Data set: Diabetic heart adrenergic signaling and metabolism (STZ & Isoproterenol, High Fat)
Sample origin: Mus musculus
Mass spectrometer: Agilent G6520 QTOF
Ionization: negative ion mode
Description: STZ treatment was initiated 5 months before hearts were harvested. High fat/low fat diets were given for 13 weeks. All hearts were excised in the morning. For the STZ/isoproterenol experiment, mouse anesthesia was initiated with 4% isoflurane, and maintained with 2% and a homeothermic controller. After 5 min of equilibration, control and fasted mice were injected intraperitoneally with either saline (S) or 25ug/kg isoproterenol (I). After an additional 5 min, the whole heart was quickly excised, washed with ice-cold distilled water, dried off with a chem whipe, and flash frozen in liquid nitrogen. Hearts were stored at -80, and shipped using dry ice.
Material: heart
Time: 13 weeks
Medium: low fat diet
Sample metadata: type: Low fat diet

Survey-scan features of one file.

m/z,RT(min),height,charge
324.077,13.33,6.1e3,1
59.009,13.33,4.4e3,-
167.010,13.78,1.3e4,1
154.002,13.95,1.1e4,1
169.975,13.96,1.3e4,-
303.008,13.96,7.4e3,-
287.034,13.96,7.1e3,-
132.021,13.98,1.3e5,1
114.995,13.98,1.0e4,-
114.011,13.98,4.1e3,-
317.024,14.01,1.1e4,1
339.004,14.01,3.9e3,-
301.049,14.03,9.4e3,1
146.036,14.08,3.8e5,1
128.026,14.08,5.2e4,1
102.048,14.08,4.6e4,1
331.038,14.08,2.7e4,1
168.017,14.08,2.2e4,1
315.064,14.08,1.8e4,1
353.019,14.08,1.2e4,1
390.974,14.08,6.4e3,1
203.992,14.08,5.3e3,-
183.990,14.09,2.7e4,1
368.992,14.09,8.8e3,1
289.100,15.37,3.9e3,-
445.033,15.39,1.0e4,1
168.032,15.70,5.2e3,-
306.061,15.74,2.3e4,1
140.002,16.28,4.9e3,-
154.937,17.88,5.9e3,-
425.062,18.22,4.0e3,1
208.922,18.29,5.7e3,-
232.911,18.31,2.4e4,-
286.897,18.34,8.5e3,-
288.894,18.36,4.1e3,-
318.061,18.37,5.2e3,-
224.011,18.57,1.4e4,1
123.998,18.57,4.6e3,-
233.911,18.64,4.0e3,-
174.030,18.79,2.2e4,-
130.042,18.79,5.4e3,-
606.049,18.84,9.5e3,1
399.081,18.89,7.1e3,1
147.020,18.90,9.6e3,-
173.070,18.94,3.9e3,-
187.086,18.97,1.5e4,1
236.975,19.00,1.3e4,1
133.005,19.02,1.6e5,1
114.995,19.02,5.7e4,1
275.007,19.02,3.6e4,1
274.010,19.02,9.1e3,-
119.018,19.02,7.7e3,-
308.976,19.02,4.5e3,1
137.018,19.04,1.7e4,-
71.008,19.04,1.3e4,1
314.949,19.04,9.4e3,1
279.020,19.04,7.0e3,-
135.018,19.04,4.8e3,-
560.055,19.20,1.8e4,1
231.012,19.27,4.3e3,-
228.999,19.30,8.0e4,1
96.962,19.30,2.1e4,-
270.953,19.30,7.0e3,1
462.922,19.30,4.2e3,1
459.010,19.32,1.5e4,1
138.969,19.32,1.2e4,-
384.948,19.32,1.2e4,1
306.973,19.32,5.9e3,1
170.995,19.37,8.8e3,-
784.118,19.40,2.0e4,1
265.027,19.40,1.6e4,-
289.018,19.42,1.3e4,1
357.071,19.43,1.3e4,1
489.019,19.43,6.3e3,1
259.008,19.47,1.0e5,1
519.029,19.47,6.8e3,1
198.988,19.47,4.5e3,-
210.989,19.47,3.8e3,-
382.082,19.52,3.2e4,1
309.086,19.57,1.0e4,1
324.929,19.60,4.1e3,-
323.012,19.67,8.5e3,1
633.099,19.70,7.9e3,1
305.053,19.70,4.7e3,-
198.942,19.70,4.2e3,-
611.118,19.72,5.2e4,1
288.932,19.72,9.6e3,1
306.060,19.72,4.3e3,1
232.911,19.90,2.5e4,-
286.896,19.90,8.2e3,1
208.922,19.90,5.6e3,-
233.911,19.90,4.3e3,-
234.909,19.91,3.8e3,-
361.057,20.03,3.5e4,-
501.987,20.03,4.0e3,1
346.038,20.05,1.3e5,1
368.019,20.05,7.0e3,1
360.055,20.05,4.8e3,-
112.929,20.20,3.2e4,-
121.020,20.23,8.4e3,1
